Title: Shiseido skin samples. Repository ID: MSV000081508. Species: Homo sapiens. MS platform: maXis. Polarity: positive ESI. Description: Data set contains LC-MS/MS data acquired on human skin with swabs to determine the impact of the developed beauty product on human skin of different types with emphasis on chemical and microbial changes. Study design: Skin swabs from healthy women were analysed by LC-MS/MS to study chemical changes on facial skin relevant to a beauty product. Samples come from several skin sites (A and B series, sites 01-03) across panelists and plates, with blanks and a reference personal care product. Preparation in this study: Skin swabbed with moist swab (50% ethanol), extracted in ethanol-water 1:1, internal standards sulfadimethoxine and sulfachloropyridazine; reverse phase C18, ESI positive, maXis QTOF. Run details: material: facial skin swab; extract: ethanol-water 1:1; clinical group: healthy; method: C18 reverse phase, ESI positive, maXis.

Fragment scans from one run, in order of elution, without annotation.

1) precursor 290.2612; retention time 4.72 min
288.2891 [66]
283.0911 [70]
272.2633 [44]
257.9645 [39]
253.2177 [69]
242.2465 [100]
206.9062 [23]
194.9982 [70]
185.1118 [73]
173.1109 [68]
166.1556 [76]
115.9578 [90]
113.9607 [75]

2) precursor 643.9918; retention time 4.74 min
641.3752 [76]
625.3687 [67]
607.2173 [62]
568.5178 [95]
559.4973 [66]
540.8609 [85]
526.1552 [79]
523.2661 [70]
518.9648 [71]
484.8568 [100]
480.1695 [77]
389.3859 [65]
358.1815 [81]
294.8763 [60]
189.1472 [85]
173.1179 [88]
147.0857 [61]
103.0735 [65]

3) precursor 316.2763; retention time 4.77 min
299.1759 [24]
298.9657 [14]
281.1451 [14]
280.8678 [12]
280.2614 [100]
277.0855 [33]
262.2473 [26]
250.2477 [35]
245.8680 [26]
231.0485 [17]
215.1747 [10]
206.8814 [14]
202.9947 [15]
187.1100 [15]
153.0181 [18]
132.0885 [21]
95.0857 [14]
93.0714 [27]

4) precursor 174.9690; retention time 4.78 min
156.9783 [75]
155.9815 [100]
116.9629 [94]

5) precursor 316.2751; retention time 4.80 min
298.2764 [19]
282.2473 [5]
281.2645 [14]
280.2622 [100]
279.2479 [6]
278.2462 [12]
263.2332 [5]
262.2545 [8]
251.9120 [6]
251.2419 [6]
250.2801 [6]
250.2497 [13]
249.1037 [5]
248.2373 [12]
212.1116 [8]
203.0828 [7]
93.0660 [5]
85.0826 [6]

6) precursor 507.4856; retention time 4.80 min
505.3825 [33]
499.0074 [44]
498.4944 [100]
496.7500 [29]
463.8205 [37]
447.1448 [40]
433.9455 [37]
384.7963 [30]
359.8618 [31]
358.9682 [32]
351.1587 [30]
336.8242 [29]
333.9847 [38]
219.9114 [29]
204.0686 [31]
190.0946 [26]
117.0929 [44]
84.0425 [28]

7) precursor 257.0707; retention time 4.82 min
238.0439 [39]
200.9506 [93]
182.9331 [100]
167.0840 [33]
163.0262 [62]
152.1086 [33]
131.0656 [66]
99.9716 [70]

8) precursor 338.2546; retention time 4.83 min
336.2245 [100]
324.0622 [32]
311.8770 [69]
300.8973 [97]
299.0955 [76]
290.9068 [55]
260.9255 [63]
246.8645 [67]
209.1513 [49]
151.0888 [80]
139.9538 [60]
137.0594 [66]
119.0820 [56]
102.0888 [69]

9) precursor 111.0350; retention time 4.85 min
100.0323 [44]
99.0227 [40]
88.0187 [68]
87.0020 [100]
79.0156 [17]

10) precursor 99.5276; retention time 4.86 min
97.0273 [34]
96.8993 [4]
88.0215 [100]

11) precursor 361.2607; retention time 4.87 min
361.2649 [23]
359.2432 [6]
359.1944 [12]
358.8841 [5]
331.8887 [8]
294.0723 [8]
291.9026 [8]
279.1451 [6]
261.0633 [4]
245.1873 [5]
239.8737 [10]
229.9212 [5]
227.2175 [8]
226.2692 [7]
226.2156 [100]
195.8749 [8]
171.1159 [7]
169.0172 [6]

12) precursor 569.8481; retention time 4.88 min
569.8552 [100]
567.9196 [27]
549.7786 [23]
516.7736 [26]
450.0263 [26]
433.2474 [27]
357.1616 [23]
350.8417 [31]
239.1358 [24]
238.1427 [27]
191.1279 [23]
160.1018 [26]
143.1072 [23]
130.0923 [34]
127.0782 [29]
103.0730 [57]
89.0582 [46]
87.0459 [26]

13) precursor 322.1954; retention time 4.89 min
306.1924 [6]
267.9242 [4]
263.0749 [7]
261.8543 [4]
260.9314 [7]
237.0900 [4]
224.9199 [3]
188.1509 [6]
142.0345 [13]
140.0375 [100]
97.0970 [4]

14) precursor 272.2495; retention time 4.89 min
269.9172 [8]
268.9451 [7]
255.2542 [24]
254.2453 [100]
254.1281 [12]
253.9644 [8]
252.9668 [20]
248.9421 [10]
237.2743 [9]
236.2408 [8]
234.9425 [9]
171.9222 [12]
103.0546 [11]
93.0812 [7]

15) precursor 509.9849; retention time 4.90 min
507.9998 [14]
507.5007 [48]
502.5184 [11]
498.4936 [100]
480.4865 [22]
454.7582 [16]
453.9486 [13]
451.4950 [32]
382.9590 [13]
378.1691 [12]
330.9641 [14]
305.3094 [18]
263.1774 [11]
251.9140 [14]
177.0567 [11]
133.0835 [15]
129.0904 [14]
117.0867 [11]

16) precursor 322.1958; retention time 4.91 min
302.9075 [4]
292.9007 [4]
283.0016 [4]
265.8819 [4]
248.9458 [4]
241.9409 [5]
240.2392 [4]
194.9075 [4]
185.0830 [5]
142.0316 [4]
141.0399 [7]
140.0369 [100]
125.0981 [5]
123.1153 [6]
115.0752 [6]
97.0980 [4]

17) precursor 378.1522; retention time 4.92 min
362.1442 [15]
361.1523 [54]
360.1544 [100]
350.9035 [14]
348.6786 [18]
340.8052 [16]
335.3605 [17]
331.1213 [15]
314.8514 [14]
302.2032 [16]
284.8568 [28]
284.1918 [15]
249.9921 [15]
229.0756 [15]
202.1066 [15]
173.1270 [17]
95.0457 [17]
92.0579 [20]

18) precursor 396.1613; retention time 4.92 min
380.1640 [16]
379.1617 [12]
378.1586 [100]
374.0417 [8]
370.9584 [9]
360.2467 [8]
360.1518 [42]
359.2492 [11]
343.1155 [9]
341.3748 [9]
331.1537 [11]
330.9865 [9]
325.0992 [7]
317.2400 [8]
267.1482 [7]
258.1000 [12]
210.1015 [10]
175.0781 [7]

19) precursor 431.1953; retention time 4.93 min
429.1595 [11]
412.3882 [8]
409.0800 [9]
394.8634 [10]
382.8789 [10]
368.8742 [9]
366.8806 [9]
332.1382 [8]
323.0785 [8]
297.1330 [100]
279.1224 [7]
240.2254 [11]
208.0273 [11]
151.0755 [16]
134.0638 [23]
133.0840 [17]
133.0643 [41]
111.0425 [14]

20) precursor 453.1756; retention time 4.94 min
448.7736 [55]
441.4531 [44]
433.8326 [47]
433.5083 [54]
378.1650 [85]
368.8811 [68]
359.8432 [69]
351.2188 [49]
311.0777 [53]
298.3583 [100]
283.8519 [59]
244.1776 [43]
221.1483 [43]
191.1431 [51]
187.1109 [53]
177.1190 [46]
145.0955 [55]
136.9178 [55]

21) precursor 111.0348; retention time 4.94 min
109.0395 [30]
105.9305 [49]
98.9606 [64]
97.0278 [69]
88.0195 [94]
79.0151 [100]

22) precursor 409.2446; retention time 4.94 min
407.2000 [100]
407.0164 [67]
389.8999 [47]
388.8985 [81]
377.8768 [79]
375.2166 [78]
371.1892 [63]
356.8632 [46]
337.0951 [28]
329.1025 [48]
321.8960 [48]
281.1347 [54]
274.8972 [30]
256.8809 [32]
241.9363 [40]
193.0820 [47]
147.1051 [88]
129.0511 [53]

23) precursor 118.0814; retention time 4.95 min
101.9849 [100]
100.0304 [80]

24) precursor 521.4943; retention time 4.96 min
519.3151 [21]
510.9992 [18]
507.5016 [100]
500.4827 [15]
499.4834 [18]
498.4992 [39]
462.3568 [21]
442.1957 [20]
396.1311 [18]
395.9883 [25]
394.4102 [18]
391.9725 [19]
379.8451 [17]
319.9251 [21]
193.1536 [21]
173.0147 [17]
133.0825 [21]
102.0652 [15]

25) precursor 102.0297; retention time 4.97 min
97.0265 [33]
88.0227 [100]
87.9809 [18]
84.9566 [9]
79.0169 [34]

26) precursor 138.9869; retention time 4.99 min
138.9889 [83]
120.9790 [100]
102.9692 [95]
84.9552 [42]

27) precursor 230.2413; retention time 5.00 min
212.2319 [100]
206.9843 [38]
129.0569 [18]

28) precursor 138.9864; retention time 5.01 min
138.9890 [100]
136.9420 [18]
120.9794 [91]
102.9680 [76]
84.9560 [47]

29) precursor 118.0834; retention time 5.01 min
118.0862 [100]
118.0352 [14]

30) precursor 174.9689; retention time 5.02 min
116.8544 [100]

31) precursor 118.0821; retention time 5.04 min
104.0331 [100]
101.0219 [98]

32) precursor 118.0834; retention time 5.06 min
98.5125 [100]

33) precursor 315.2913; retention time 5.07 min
299.2758 [8]
298.2712 [23]
297.1756 [7]
286.9700 [9]
273.0217 [8]
255.2526 [15]
254.2455 [100]
252.1093 [6]
242.9395 [9]
217.1424 [8]
88.0772 [7]

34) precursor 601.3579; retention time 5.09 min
601.3606 [100]
598.8978 [33]
562.1242 [17]
447.0177 [15]
415.2629 [15]
323.8810 [14]
309.1308 [17]
305.6973 [17]
274.1860 [20]
226.1007 [14]
209.1171 [13]
177.1086 [64]
175.0916 [30]
174.0668 [19]
133.0821 [61]
103.0739 [24]
89.0578 [26]
87.0430 [15]

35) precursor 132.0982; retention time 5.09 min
132.1013 [85]
113.9610 [19]
112.9868 [27]
86.0953 [100]

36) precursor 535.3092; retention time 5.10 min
533.3774 [37]
533.3034 [61]
512.0294 [33]
490.0048 [50]
418.3526 [51]
340.9308 [33]
296.0975 [34]
275.0308 [39]
262.9187 [39]
243.1147 [38]
231.1421 [48]
177.1072 [100]
174.0752 [37]
159.0967 [36]
133.0896 [52]
124.0753 [35]
102.0650 [45]
89.0546 [79]

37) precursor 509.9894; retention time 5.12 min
508.0714 [14]
508.0083 [18]
507.9774 [11]
507.4980 [100]
503.2857 [11]
502.2831 [11]
500.1442 [14]
471.8153 [12]
465.2553 [11]
444.1776 [12]
433.9398 [15]
423.2384 [10]
350.1829 [11]
345.1504 [11]
237.0520 [10]
236.9559 [10]
133.0835 [34]
103.0733 [20]

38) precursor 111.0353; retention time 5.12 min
108.5365 [27]
99.5302 [100]
90.5381 [8]

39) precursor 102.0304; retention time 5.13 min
97.0251 [100]
88.0533 [8]
88.0414 [9]
88.0209 [83]
87.9985 [17]
84.9598 [79]

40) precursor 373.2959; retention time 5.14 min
313.2168 [4]
255.2490 [14]
254.2461 [100]

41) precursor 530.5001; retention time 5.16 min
526.2897 [19]
520.9177 [19]
507.5013 [100]
506.8323 [18]
452.9356 [20]
449.5027 [32]
437.1839 [18]
396.0386 [23]
391.3951 [18]
390.6828 [25]
319.9355 [18]
286.3172 [19]
285.8302 [23]
231.1217 [18]
194.9335 [21]
191.1253 [24]
133.0874 [33]
89.0546 [30]

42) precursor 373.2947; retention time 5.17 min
371.1749 [11]
354.8732 [8]
347.1128 [9]
345.0196 [7]
342.1718 [3]
326.9036 [15]
321.1677 [7]
309.9009 [11]
276.1530 [11]
255.2547 [12]
254.3019 [9]
254.2455 [100]
240.2366 [3]
227.1009 [9]
119.0868 [10]
109.0972 [11]

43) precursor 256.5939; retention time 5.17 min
254.1001 [56]
253.0775 [12]
245.0940 [100]
236.1125 [4]
236.0856 [32]
217.0960 [11]
209.0563 [16]
195.0227 [11]
188.9695 [22]
184.8338 [14]
179.9182 [20]
178.0596 [41]
169.0497 [37]
158.0916 [21]
135.0798 [33]
119.0853 [16]
95.0832 [9]
83.0818 [12]

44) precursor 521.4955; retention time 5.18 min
519.3008 [38]
508.0044 [40]
507.4948 [100]
499.0010 [30]
491.9081 [28]
470.2622 [36]
440.6906 [26]
439.5293 [26]
408.8262 [35]
311.9629 [29]
279.1611 [39]
257.9633 [29]
173.1320 [32]
169.1176 [30]
131.0826 [31]
89.0587 [42]
81.0688 [26]
81.0278 [31]

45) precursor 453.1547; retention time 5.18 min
451.2583 [47]
449.7662 [31]
440.0096 [47]
435.3645 [44]
427.9699 [33]
424.8985 [72]
420.7271 [100]
416.8586 [33]
415.2896 [61]
400.1875 [30]
385.8456 [60]
345.0254 [67]
308.8904 [53]
267.1741 [52]
245.0710 [42]
229.0704 [45]
133.0847 [44]
97.1009 [68]

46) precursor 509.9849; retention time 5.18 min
507.9997 [44]
507.4980 [100]
507.2858 [29]
499.4884 [40]
498.5115 [43]
454.7833 [30]
442.4770 [29]
411.9383 [33]
369.1680 [39]
326.0975 [34]
284.3229 [35]
276.0932 [39]
235.1505 [34]
221.1332 [30]
176.1518 [36]
173.1241 [29]
147.1020 [43]
119.0815 [52]

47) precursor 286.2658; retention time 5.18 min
286.2652 [7]
284.3214 [7]
269.2641 [5]
268.9178 [11]
268.2625 [100]
247.0876 [7]
238.2566 [14]
213.9187 [11]
197.1885 [10]
184.9053 [11]
141.0290 [9]
119.0922 [10]

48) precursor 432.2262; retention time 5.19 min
416.2185 [14]
415.2098 [64]
392.0256 [10]
390.2247 [7]
386.3424 [6]
367.1523 [6]
302.8721 [9]
300.1103 [12]
295.1203 [5]
293.8197 [7]
281.1387 [17]
225.8491 [5]
135.0834 [23]
133.0751 [7]
119.0846 [100]
111.0446 [9]
107.0853 [8]
93.0555 [6]

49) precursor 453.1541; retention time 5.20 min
438.2003 [53]
437.2003 [52]
428.8485 [64]
426.9134 [48]
415.1647 [52]
404.8605 [56]
395.3482 [58]
357.2135 [47]
332.2004 [43]
272.8474 [42]
244.0149 [43]
207.1302 [83]
203.2030 [55]
195.1028 [100]
194.1414 [61]
136.1070 [67]
117.9987 [53]
113.0588 [59]

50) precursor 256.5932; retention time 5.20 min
254.0995 [23]
245.0932 [100]
239.1984 [12]
236.9462 [27]
236.0820 [19]
227.0798 [16]
209.0535 [15]
204.9138 [25]
185.0093 [42]
173.9884 [16]
171.0444 [19]
169.0508 [31]
160.0424 [30]
150.9684 [13]
146.9931 [40]
136.0838 [21]
135.0773 [50]
120.0869 [29]

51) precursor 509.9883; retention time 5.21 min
507.9932 [29]
507.4965 [100]
507.3136 [12]
498.4890 [50]
421.2395 [11]
389.2285 [12]
340.8969 [11]
335.8148 [11]
333.1038 [10]
324.6717 [11]
239.0804 [10]
223.1572 [12]
177.1226 [10]
147.1005 [11]
133.0867 [36]
123.0471 [14]
107.0674 [10]
103.0734 [23]

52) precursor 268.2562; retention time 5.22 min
251.2404 [53]
250.9365 [35]
250.3023 [20]
248.9387 [32]
209.1397 [53]
111.1174 [100]
95.0837 [59]

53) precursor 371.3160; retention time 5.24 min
269.2657 [16]
268.2631 [100]

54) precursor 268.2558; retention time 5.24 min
250.9914 [55]
249.0008 [36]
248.9339 [65]
245.9749 [56]
218.9525 [78]
212.8683 [90]
186.9047 [100]
85.1018 [91]

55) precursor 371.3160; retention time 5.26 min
269.2661 [16]
268.3063 [3]
268.2620 [100]

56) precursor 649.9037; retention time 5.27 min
648.4012 [73]
647.6056 [56]
603.7389 [64]
577.2635 [55]
551.2217 [55]
489.7958 [66]
476.8429 [58]
454.8178 [72]
366.8705 [69]
317.2023 [56]
303.1484 [74]
295.1467 [60]
248.9116 [64]
219.1285 [58]
161.1208 [100]
147.1011 [60]
133.0996 [55]
103.0754 [88]

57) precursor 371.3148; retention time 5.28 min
369.2192 [6]
355.6845 [5]
353.2074 [5]
335.1918 [6]
330.1422 [5]
327.0852 [5]
326.9289 [4]
319.2222 [4]
311.2179 [5]
269.2607 [14]
268.3327 [8]
268.2620 [100]
239.1434 [4]
235.0887 [6]
211.2015 [6]
157.0266 [5]
147.0684 [7]
133.0959 [6]

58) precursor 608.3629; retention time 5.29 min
606.3946 [55]
597.3082 [65]
566.0589 [60]
562.8953 [55]
553.1232 [62]
509.3040 [67]
438.2794 [58]
436.1943 [62]
419.8544 [62]
372.1772 [62]
283.1658 [59]
266.1661 [60]
235.1474 [64]
219.1369 [72]
191.1242 [59]
133.0849 [100]
131.1030 [65]
107.0979 [62]

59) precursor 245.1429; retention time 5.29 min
213.9125 [79]
210.9596 [51]
207.9572 [58]
186.9995 [76]
151.9763 [97]
98.9761 [100]

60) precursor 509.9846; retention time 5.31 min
507.9934 [13]
507.4940 [100]
499.1543 [10]
498.4958 [44]
489.1539 [13]
481.9419 [11]
474.4765 [15]
387.2293 [12]
337.1469 [10]
327.3459 [14]
217.1629 [12]
187.1151 [12]
177.1032 [11]
161.1146 [21]
147.0988 [20]
117.0877 [10]
113.0593 [23]
104.1040 [11]
